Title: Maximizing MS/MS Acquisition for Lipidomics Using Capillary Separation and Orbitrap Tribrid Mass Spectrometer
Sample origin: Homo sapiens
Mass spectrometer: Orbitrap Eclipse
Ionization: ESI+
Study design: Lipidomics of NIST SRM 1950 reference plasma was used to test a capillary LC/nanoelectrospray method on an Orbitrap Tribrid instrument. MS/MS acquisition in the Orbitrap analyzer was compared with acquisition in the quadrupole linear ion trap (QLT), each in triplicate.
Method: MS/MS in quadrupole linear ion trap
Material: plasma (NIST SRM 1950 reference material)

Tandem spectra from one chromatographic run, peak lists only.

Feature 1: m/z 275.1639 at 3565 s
<pre>
56.892 [72];
69.014 [31];
70.997 [58];
95.096 [26];
104.938 [82];
106.983 [42];
120.984 [37];
123.068 [23];
135.149 [100];
160.987 [36];
197.180 [24];
221.171 [27];
232.945 [24];
257.211 [23]
</pre>

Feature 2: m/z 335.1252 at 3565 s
<pre>
56.889 [10];
85.061 [26];
95.097 [22];
115.975 [13];
121.017 [70];
122.931 [15];
125.090 [9];
148.916 [100];
204.773 [9];
221.273 [10];
240.993 [69];
243.063 [9];
270.751 [9];
275.038 [10]
</pre>

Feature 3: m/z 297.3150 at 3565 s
<pre>
54.928 [26];
57.021 [23];
69.036 [12];
71.010 [8];
73.044 [33];
81.007 [10];
91.042 [19];
93.103 [13];
225.038 [30];
226.120 [26];
227.003 [100];
229.018 [19];
281.023 [13];
282.976 [19]
</pre>

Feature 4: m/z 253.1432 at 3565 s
<pre>
56.964 [78];
69.074 [27];
81.115 [26];
85.051 [19];
95.045 [24];
97.026 [41];
99.002 [96];
123.102 [34];
140.907 [63];
174.942 [26];
179.108 [56];
197.141 [100];
228.946 [47];
235.225 [23]
</pre>

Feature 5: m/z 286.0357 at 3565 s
<pre>
56.980 [100];
70.951 [37];
84.992 [28];
144.941 [89];
160.902 [52];
162.976 [76];
172.864 [35];
217.151 [54];
218.769 [31];
219.157 [80];
233.195 [24];
244.929 [26];
269.776 [29];
270.106 [36]
</pre>

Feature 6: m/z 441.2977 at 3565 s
<pre>
98.966 [100];
315.001 [4];
352.075 [37];
441.300 [24]
</pre>

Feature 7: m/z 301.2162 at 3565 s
<pre>
54.904 [20];
95.084 [18];
97.055 [21];
98.958 [29];
113.153 [24];
158.994 [17];
211.090 [17];
215.009 [41];
216.057 [20];
241.986 [100];
255.008 [28];
259.920 [28];
283.027 [33];
285.004 [22]
</pre>

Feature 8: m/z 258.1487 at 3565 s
<pre>
55.034 [33];
56.934 [14];
99.102 [14];
102.083 [7];
110.969 [10];
113.080 [100];
121.063 [10];
154.878 [6];
182.930 [10];
203.947 [7];
207.205 [6];
215.953 [11];
232.026 [7];
242.279 [7]
</pre>

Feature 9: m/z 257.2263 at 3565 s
<pre>
57.002 [100];
69.088 [42];
81.061 [27];
83.088 [24];
94.951 [28];
108.099 [97];
122.090 [39];
135.891 [76];
142.188 [43];
183.015 [29];
200.977 [22];
210.962 [40];
229.009 [23];
239.042 [21]
</pre>

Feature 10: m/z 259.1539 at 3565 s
<pre>
54.925 [19];
94.968 [20];
99.111 [18];
100.997 [15];
108.979 [15];
111.115 [18];
129.028 [26];
159.030 [41];
166.966 [18];
213.031 [20];
215.008 [37];
217.042 [19];
241.157 [16];
259.156 [100]
</pre>

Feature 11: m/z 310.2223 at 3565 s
<pre>
57.058 [18];
58.942 [40];
59.938 [8];
97.022 [8];
100.064 [5];
101.055 [100];
109.100 [8];
109.988 [5];
152.951 [6];
194.152 [6];
202.957 [5];
233.048 [5];
265.136 [17];
293.003 [6]
</pre>

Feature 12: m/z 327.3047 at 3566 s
<pre>
56.968 [10];
66.939 [7];
71.036 [6];
84.962 [5];
95.023 [5];
98.994 [100];
152.052 [4];
153.017 [16];
174.978 [19];
215.030 [7];
229.033 [8];
232.992 [34];
250.957 [14];
309.090 [7]
</pre>
